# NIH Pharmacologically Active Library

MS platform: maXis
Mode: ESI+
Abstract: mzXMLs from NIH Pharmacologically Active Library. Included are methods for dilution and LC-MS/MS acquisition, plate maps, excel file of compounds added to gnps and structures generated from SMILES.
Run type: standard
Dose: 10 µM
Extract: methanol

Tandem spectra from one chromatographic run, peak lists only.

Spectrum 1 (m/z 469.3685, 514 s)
129.9891/1000
110.1106/982
143.0840/982
193.2351/965
194.0854/893
467.2602/857
428.2894/840
446.3277/786
309.2355/768
204.1820/732

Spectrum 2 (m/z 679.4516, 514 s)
679.4573/1000
495.2595/374
439.1952/349
677.4391/290
607.4027/271
676.4712/225
570.7040/198
240.2368/179
676.7872/179
510.3708/176

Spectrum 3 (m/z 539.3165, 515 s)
497.2841/1000
537.3288/601
537.3890/516
299.3118/477
441.2174/418
265.8174/412
139.1148/379
112.0871/366
497.3857/359
325.2591/346

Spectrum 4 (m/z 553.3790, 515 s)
550.6243/1000
551.3668/671
551.6346/606
243.1244/318
284.3005/306
149.1275/300
551.4137/300
285.1267/294
411.0721/282
107.9681/277

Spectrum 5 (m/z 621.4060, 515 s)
619.4144/1000
495.2729/596
122.0978/514
231.1442/514
109.0815/504
129.9963/495
618.4031/495
340.3083/468
447.3034/468
563.3118/468

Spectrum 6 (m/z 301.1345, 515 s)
212.2335/1000
184.1140/477
145.0856/455
281.1980/455
182.1118/439
210.1219/432
184.8943/402
246.1222/394
158.0959/371
200.1131/371

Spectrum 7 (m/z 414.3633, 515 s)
398.3334/1000
148.0770/637
258.1963/596
399.3458/576
184.1163/556
187.1448/535
113.1327/525
301.1432/515
164.8412/495
190.1245/495

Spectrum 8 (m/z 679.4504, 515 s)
677.4401/1000
551.3212/794
439.1943/778
383.1532/603
676.4736/564
524.3537/508
607.3901/468
648.9390/460
448.1051/413
495.2581/405

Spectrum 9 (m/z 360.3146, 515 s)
358.3123/1000
246.1897/357
231.1552/289
343.2916/202
142.9368/198
240.1480/194
206.2525/175
189.1597/163
259.0111/160
247.2007/156

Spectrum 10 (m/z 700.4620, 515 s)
700.4711/1000
645.3632/480
646.3791/461
697.4471/431
698.4272/427
640.4385/343
109.1044/338
320.1544/333
119.8626/274
299.0694/255

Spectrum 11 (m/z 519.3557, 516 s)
519.3542/1000
95.0870/726
517.3643/718
517.4315/677
129.9895/605
133.0964/484
147.1178/476
177.1674/468
411.2175/452
462.3268/419

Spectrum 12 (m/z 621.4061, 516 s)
619.3834/1000
619.4305/533
437.3008/492
235.0399/483
271.2349/458
399.0032/442
184.1158/425
201.1676/425
123.1205/408
385.1663/408

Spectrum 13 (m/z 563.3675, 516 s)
561.3860/1000
523.3743/721
560.4803/549
296.2331/522
253.1444/513
215.1799/486
103.0555/477
475.4024/477
404.2525/441
209.1181/423

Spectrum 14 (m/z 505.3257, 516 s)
503.4353/1000
502.4040/656
217.0115/608
369.3516/520
189.1597/500
93.0657/480
167.0874/480
464.3018/480
164.1494/451
134.0994/441

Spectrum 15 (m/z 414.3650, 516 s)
414.3678/1000
398.3437/489
398.3181/320
384.3300/314
156.0756/181
230.1437/172
136.0773/168
133.1010/165
189.1542/165
318.3184/165

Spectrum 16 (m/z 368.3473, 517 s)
200.1669/1000
126.0901/737
284.2962/731
182.1470/371
366.3732/371
285.2936/343
111.0570/337
245.0057/326
139.9895/280
183.1528/280

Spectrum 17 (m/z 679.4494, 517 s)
679.4584/1000
677.4363/491
439.1956/300
495.2699/286
455.2031/269
551.3206/261
495.2579/223
512.2940/208
654.0856/208
605.9001/198

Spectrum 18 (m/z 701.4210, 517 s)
699.4813/1000
701.4171/1000
645.3602/696
699.4132/676
633.4365/666
646.3681/598
528.3346/588
226.9445/490
246.1441/480
589.3341/470

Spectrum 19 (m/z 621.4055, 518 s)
621.4134/1000
327.0741/193
571.2518/128
198.1245/121
618.4669/121
157.1116/114
591.0533/114
127.1502/112
130.9966/108
501.4136/108

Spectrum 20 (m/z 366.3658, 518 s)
284.2934/1000
285.2961/243
245.1955/168
180.0894/153
131.0581/147
146.9527/147
200.1577/147
109.0981/138
116.1044/138
169.0897/135

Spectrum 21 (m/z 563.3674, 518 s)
563.3734/1000
561.3837/272
529.2944/253
495.3218/234
523.4766/226
198.1189/214
111.1177/210
371.2355/202
390.2882/202
358.1417/191

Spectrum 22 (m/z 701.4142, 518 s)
699.4379/1000
165.1069/795
226.9563/795
299.0519/675
304.1469/614
645.3539/602
697.4748/602
440.3439/578
698.4686/578
243.9411/566

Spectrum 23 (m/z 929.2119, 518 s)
929.2222/1000
356.0685/893
360.0386/769
341.0204/744
355.0687/744
299.0678/537
266.0151/479
354.9696/479
223.0624/463
778.8124/455

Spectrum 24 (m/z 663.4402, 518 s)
552.3278/1000
495.2640/981
383.1361/933
551.3246/829
384.1371/819
496.2722/810
440.1873/714
216.9159/638
440.2141/609
110.1463/581

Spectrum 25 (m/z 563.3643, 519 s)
561.3250/1000
561.3668/975
521.3685/861
561.4729/772
479.4769/722
554.2028/696
341.7893/658
173.0728/646
147.1241/607
298.3502/607

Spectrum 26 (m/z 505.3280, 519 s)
505.3332/1000
503.3126/427
465.3182/351
135.1153/319
263.1112/303
121.1012/286
503.3971/281
149.1347/270
159.1163/270
344.1262/270

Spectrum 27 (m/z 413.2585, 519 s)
231.1591/1000
145.1079/667
301.1483/667
213.0971/583
187.1555/560
120.0609/512
216.1266/512
230.1585/488
288.2471/488
177.1659/476

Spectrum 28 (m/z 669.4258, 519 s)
669.4355/1000
667.4209/270
666.4565/262
96.8534/230
114.0787/222
300.1888/206
177.1076/202
312.2956/202
435.2382/202
592.3460/190

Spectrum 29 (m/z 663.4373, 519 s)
496.2542/1000
439.2062/942
495.2669/729
663.4279/613
551.3234/587
227.1518/426
497.2751/406
661.4448/406
300.3130/381
545.3590/361

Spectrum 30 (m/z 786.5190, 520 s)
122.0947/1000
786.5298/615
124.0900/265
783.1911/245
439.1895/222
107.0805/218
124.0755/214
713.4003/206
551.3481/202
783.6914/198

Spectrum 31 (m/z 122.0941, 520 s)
106.0649/1000
107.0750/643
95.9661/187
120.0848/184
108.0723/180
50.9841/138
105.9547/99
92.0487/57
93.0636/46

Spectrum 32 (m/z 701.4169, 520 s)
701.4188/1000
645.3368/134
699.5071/116
591.0288/110
145.0982/98
619.6848/98
323.1477/96
554.3524/94
460.3551/92
650.4296/92

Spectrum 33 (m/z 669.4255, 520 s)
669.4346/1000
498.2761/261
667.3882/238
446.2593/214
177.1631/191
667.4484/178
277.1470/162
171.0988/142
202.0122/142
311.2924/139

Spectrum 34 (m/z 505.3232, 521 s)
465.2953/1000
92.0506/697
149.1322/697
123.1269/652
231.1620/640
465.3867/618
155.1790/562
502.3847/562
259.1165/550
132.1746/528

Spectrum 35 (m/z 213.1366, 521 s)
169.0749/1000
198.1189/740
183.0883/691
184.0956/634
142.9913/528
130.0642/447
144.0787/439
170.0860/415
171.1097/406
116.0450/390

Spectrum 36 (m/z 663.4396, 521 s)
551.3239/1000
439.1967/561
495.2720/483
607.3720/419
495.2413/390
383.1358/356
661.4705/322
214.1676/312
328.0984/273
649.9576/259

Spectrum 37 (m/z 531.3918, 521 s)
529.3688/1000
528.5571/669
529.4139/534
316.2402/483
155.0649/441
297.2204/398
406.7809/398
410.3897/398
205.1817/373
529.4453/373

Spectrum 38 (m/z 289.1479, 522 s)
216.0827/1000
262.9756/580
125.0693/568
265.0551/568
171.0911/557
120.0805/523
159.1012/500
233.1181/477
133.0686/466
210.1207/466

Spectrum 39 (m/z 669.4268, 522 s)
669.4355/1000
451.2322/183
631.4935/165
644.5801/159
588.4191/156
667.4236/150
185.1134/141
611.4679/138
667.9011/138
122.0945/135

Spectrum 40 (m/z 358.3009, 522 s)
342.2791/1000
228.1068/714
94.0629/560
212.0669/548
258.1979/536
160.1070/524
356.2946/524
326.2431/512
257.1404/500
247.1942/488

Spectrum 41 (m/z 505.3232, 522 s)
135.1269/1000
157.0966/546
502.4086/482
233.2306/473
112.0554/454
499.6102/446
105.0736/427
256.2634/400
467.3209/400
503.4146/400

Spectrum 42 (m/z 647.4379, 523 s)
535.3266/1000
608.4100/623
647.4313/562
536.3399/397
645.3677/320
479.2629/307
591.3889/279
582.3849/262
645.4985/254
122.0955/242

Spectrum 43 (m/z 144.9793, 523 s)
131.9604/1000
121.9674/799
103.9543/483
106.0697/389
88.0562/309
132.0743/302
123.9619/295
124.9627/289
131.9874/269
133.9566/269

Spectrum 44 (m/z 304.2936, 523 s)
212.2369/1000
91.0529/290
147.0977/270
107.0766/235
304.2951/235
246.1786/230
220.1042/225
302.1306/220
302.1918/215
246.0850/210

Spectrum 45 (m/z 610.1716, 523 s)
608.4193/1000
221.0836/843
355.0645/583
285.0103/560
239.0971/401
149.0430/393
281.0480/355
299.0638/308
267.0006/289
327.9692/260

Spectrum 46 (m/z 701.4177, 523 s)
698.4330/1000
685.9596/452
183.1099/445
283.0336/438
475.3203/416
188.0800/409
659.3671/409
698.1490/387
698.3805/372
355.2140/358

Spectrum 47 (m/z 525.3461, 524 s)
525.3400/1000
522.5978/959
523.5928/945
175.1400/753
238.1659/753
109.0997/685
58.9706/671
523.5003/644
321.8760/616
265.1366/603

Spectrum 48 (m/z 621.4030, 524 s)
619.4258/1000
619.4367/986
619.6813/941
604.0891/853
321.2371/838
619.4028/824
126.0754/779
311.3107/779
521.5485/750
618.3987/721

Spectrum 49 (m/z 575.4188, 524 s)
573.4245/1000
303.1867/724
351.3059/649
572.1094/585
159.1090/575
413.7240/532
62.0312/511
314.3396/479
526.8392/468
572.5142/468

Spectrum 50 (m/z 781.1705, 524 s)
122.0959/1000
779.5288/662
779.1860/605
778.5490/591
267.9988/465
281.0488/458
449.2269/437
143.1321/401
282.0690/373
701.4188/373

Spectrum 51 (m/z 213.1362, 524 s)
183.0904/1000
169.0788/735
211.1263/561
108.0033/386
157.0819/386
199.1206/386
88.1160/379
113.0396/371
156.0680/364
213.1353/364

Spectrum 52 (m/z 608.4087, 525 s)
355.0741/1000
299.0623/405
285.0042/352
221.0844/311
266.9984/311
222.0826/213
240.0886/193
300.0679/189
281.0512/188
415.0314/171

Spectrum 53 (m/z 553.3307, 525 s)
497.2752/1000
498.2767/311
550.6133/233
551.6326/220
441.2172/203
551.3746/167
442.2130/164
551.4252/133
441.3516/118
499.2783/105

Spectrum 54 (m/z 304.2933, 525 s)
212.2379/1000
213.2395/458
160.1109/297
145.0817/283
178.0334/264
169.1106/212
177.1449/208
204.1854/198
91.0498/189
214.2437/189

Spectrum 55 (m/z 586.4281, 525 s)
474.3126/1000
362.1870/503
475.3149/497
418.2439/478
530.3655/392
419.2526/299
531.3688/235
476.3147/229
226.1004/171
306.1226/163

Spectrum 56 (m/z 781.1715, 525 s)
355.0635/1000
266.9967/914
122.0946/744
285.0058/684
158.9684/590
283.0424/555
361.0352/521
124.0942/513
435.2844/513
324.3803/496

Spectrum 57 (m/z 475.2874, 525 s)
251.0436/1000
473.3530/958
472.3692/790
123.0432/590
175.1083/590
367.2850/537
123.1156/526
184.1211/526
460.3644/516
244.1248/505

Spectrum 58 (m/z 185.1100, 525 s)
155.0603/1000
170.0848/624
128.0722/559
116.0555/516
172.1040/495
168.0898/484
156.0607/473
169.0792/473
148.9551/462
118.0932/441

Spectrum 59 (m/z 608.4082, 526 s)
285.0086/1000
281.0493/725
355.0653/683
149.0446/644
266.9999/555
221.0823/516
400.9810/414
299.0607/351
239.0923/348
418.9917/324

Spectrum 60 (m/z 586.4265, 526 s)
474.3107/1000
362.1854/735
418.2516/465
530.3726/384
475.3146/322
419.2531/250
306.1245/212
531.3748/186
282.1642/141
250.0622/125

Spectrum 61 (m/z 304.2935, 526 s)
212.2357/1000
213.2395/244
45.9366/192
258.1307/192
213.2017/188
91.0520/180
218.0975/180
156.1003/169
183.1984/165
276.1672/165

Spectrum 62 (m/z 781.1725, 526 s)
356.0732/1000
122.0945/942
226.0402/616
150.0443/609
207.0363/551
355.0778/500
778.1893/500
139.0912/486
582.2745/449
779.5032/449

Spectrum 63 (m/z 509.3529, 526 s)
507.3455/1000
506.3421/933
336.6899/635
348.2554/519
129.9871/510
483.3286/500
141.0014/471
279.2752/471
415.7905/471
469.3715/471

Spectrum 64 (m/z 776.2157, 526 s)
281.0503/1000
219.1747/867
285.0073/833
355.0723/779
356.0660/612
299.0593/500
774.5861/473
773.5969/425
341.0165/405
357.0701/401

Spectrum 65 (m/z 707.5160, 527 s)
122.0958/1000
418.2468/157
474.3116/151
123.0916/138
669.4349/133
530.3761/125
531.3683/113
587.4620/102
670.4402/94
106.0621/78

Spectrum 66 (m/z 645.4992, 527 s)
608.4152/1000
535.3330/270
591.3995/239
609.4214/206
474.3154/128
603.4081/100
536.3461/97
630.1238/92
643.9037/90
618.6649/86

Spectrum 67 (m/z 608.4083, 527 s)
355.0676/1000
266.9981/910
285.0104/910
221.0833/851
299.0625/721
281.0512/664
265.0192/558
239.0929/543
149.0445/530
147.0659/488

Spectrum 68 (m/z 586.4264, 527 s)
474.3113/1000
418.2492/393
306.1232/387
475.3152/377
362.1882/374
530.3755/149
419.2498/121
226.0984/98
476.3150/86
307.1243/82

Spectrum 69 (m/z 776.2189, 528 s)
355.0685/1000
281.0508/612
359.0231/586
219.1746/554
266.9960/521
299.0627/435
285.0071/412
207.0350/405
223.0601/405
357.0657/326

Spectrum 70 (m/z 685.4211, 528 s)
685.4304/1000
418.2465/216
683.4343/211
419.2556/168
632.3184/168
632.3567/150
453.3021/138
569.3600/130
683.0682/128
329.9710/125

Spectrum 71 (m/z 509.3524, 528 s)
506.3378/1000
507.3338/539
509.3569/511
469.3398/482
239.1836/354
176.1474/347
306.2576/333
505.7104/319
469.2594/312
468.3027/305

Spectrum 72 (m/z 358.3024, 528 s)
342.2780/1000
343.2820/512
259.1864/317
230.1536/304
244.1673/248
328.2627/214
231.1611/199
286.2214/196
113.8939/174
299.0554/165

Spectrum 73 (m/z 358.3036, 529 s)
358.3087/1000
342.2789/421
343.2822/208
328.2593/170
230.1539/96
344.2895/86
168.0767/66
216.1384/62
313.0066/62
258.7964/60

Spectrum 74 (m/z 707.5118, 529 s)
122.0969/1000
530.3727/239
474.3095/196
418.2514/173
123.0962/156
475.3153/135
586.4421/113
362.1835/107
531.3783/92
419.2581/79

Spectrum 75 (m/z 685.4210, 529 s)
474.3090/1000
683.4399/919
648.3610/906
632.3410/878
531.3021/865
163.1131/770
149.0375/716
117.0938/676
359.0321/676
682.7532/676

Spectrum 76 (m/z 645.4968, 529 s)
608.4218/1000
609.4190/419
608.5092/175
645.4987/157
245.2891/110
474.3104/107
535.3382/105
167.1413/99
470.3251/99
586.4299/99

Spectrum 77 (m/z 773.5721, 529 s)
219.1738/1000
773.5806/617
509.3451/203
186.1250/198
267.0019/167
220.1739/165
101.0547/162
608.4141/160
771.4803/160
578.8601/155

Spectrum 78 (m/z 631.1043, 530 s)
226.9509/1000
361.0707/721
530.3769/663
175.0134/651
362.1904/593
418.2517/593
588.4241/593
596.4078/593
134.9997/582
587.4203/582

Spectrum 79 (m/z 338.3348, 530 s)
211.1317/1000
134.0924/789
196.1153/689
91.0565/600
125.1339/600
185.2083/589
139.1147/567
153.1304/556
163.1512/533
121.1041/511

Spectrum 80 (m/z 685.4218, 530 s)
685.4271/1000
474.3053/255
648.3650/182
420.0059/164
560.3533/160
97.0749/157
323.1301/157
331.2123/154
147.0671/151
267.0030/148

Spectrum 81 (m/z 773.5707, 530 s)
219.1748/1000
220.1759/432
474.3188/146
266.9965/144
163.1267/131
221.1841/123
162.0268/119
418.2334/114
509.3375/114
686.4434/114

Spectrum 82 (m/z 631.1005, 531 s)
226.9569/1000
586.4365/654
229.1571/586
629.5531/586
627.8577/558
285.2542/519
628.9903/519
185.1054/490
331.2485/461
611.0399/461

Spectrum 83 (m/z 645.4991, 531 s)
608.4200/1000
645.4896/275
609.4111/216
642.4406/204
574.4818/198
252.8782/148
495.1935/148
529.4364/142
145.1007/136
303.1100/136

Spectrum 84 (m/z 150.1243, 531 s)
134.0963/1000
118.0672/581
135.0986/570
133.0916/559
121.0767/430
136.0958/419
122.0977/409
107.0702/398
120.0839/387
47.0277/333

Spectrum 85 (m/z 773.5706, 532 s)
219.1734/1000
220.1781/361
218.9214/228
226.9592/201
510.3393/167
249.1257/142
416.2494/142
733.9741/132
772.0177/132
511.3406/126

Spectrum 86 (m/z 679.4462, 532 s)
677.4462/1000
496.2749/651
436.7761/556
193.1414/547
609.4077/528
677.9178/528
248.1309/481
343.3477/472
677.3995/472
203.1711/462

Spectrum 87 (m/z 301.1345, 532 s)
212.2364/1000
186.1122/792
273.1064/452
184.1193/407
161.1186/378
185.1150/378
254.1744/378
145.1008/370
91.0498/363
133.0710/363

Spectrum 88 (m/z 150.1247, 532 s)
132.0797/1000
134.0956/608
107.0734/559
136.1005/549
146.1023/549
115.9015/529
117.0551/490
120.0806/471
135.1038/471
133.0710/441

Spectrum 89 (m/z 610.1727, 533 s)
355.0675/1000
608.4185/887
239.0945/717
281.0523/708
147.0643/620
285.0091/587
149.0440/575
283.0429/575
400.9814/518
299.0587/494

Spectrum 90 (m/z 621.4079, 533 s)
621.4128/1000
619.4290/188
315.0875/136
618.4595/131
172.0609/120
189.0280/120
571.3658/120
521.2265/117
519.3224/115
240.9472/113

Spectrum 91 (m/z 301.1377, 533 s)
91.0523/1000
212.2262/586
255.1589/359
253.1788/324
258.0699/324
172.1157/310
200.1326/310
199.1286/303
299.2102/297
201.0911/283

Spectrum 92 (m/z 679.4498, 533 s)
679.4588/1000
677.4598/302
677.7205/223
101.0566/215
643.2870/211
677.6324/211
511.2711/204
341.0279/196
418.7544/196
538.8894/196

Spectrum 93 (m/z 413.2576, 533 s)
246.1781/1000
134.0693/754
159.1037/754
284.1962/754
327.1748/754
184.1263/692
219.1716/692
258.1882/677
371.1741/662
213.1348/646

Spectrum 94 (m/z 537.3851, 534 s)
199.0950/1000
422.1786/950
72.9704/867
380.3100/850
535.3149/817
336.8023/784
301.8187/767
127.0313/750
161.1236/733
277.1769/733

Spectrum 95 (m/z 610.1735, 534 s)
355.0644/1000
281.0480/691
356.0624/675
221.0843/623
149.0417/574
285.0105/470
418.9874/434
299.0597/430
267.0001/414
344.9776/345

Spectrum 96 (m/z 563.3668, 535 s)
563.3714/1000
310.3181/209
561.4073/207
226.9536/196
561.3694/178
137.1370/142
514.7781/128
553.8790/128
140.9588/122
543.0184/110

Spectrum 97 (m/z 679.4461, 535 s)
677.4578/1000
649.1304/911
607.4027/889
551.3009/756
551.3370/734
439.2003/722
511.2393/700
677.5853/700
359.2043/622
439.2624/611

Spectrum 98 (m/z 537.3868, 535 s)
129.9884/1000
201.1305/843
385.2201/786
450.3528/786
497.4410/757
149.1297/743
251.0360/714
467.3895/714
364.2580/686
535.3940/671

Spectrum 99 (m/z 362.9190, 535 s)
122.9304/1000
260.1009/663
247.1752/649
295.1167/649
268.3019/635
343.1887/595
240.1753/568
216.0913/554
317.1823/554
361.2102/554

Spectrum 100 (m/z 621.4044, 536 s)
619.4084/1000
592.8052/985
175.9569/970
619.8920/849
225.1101/818
333.0579/788
521.3965/788
618.7479/788
217.9824/773
567.3090/773
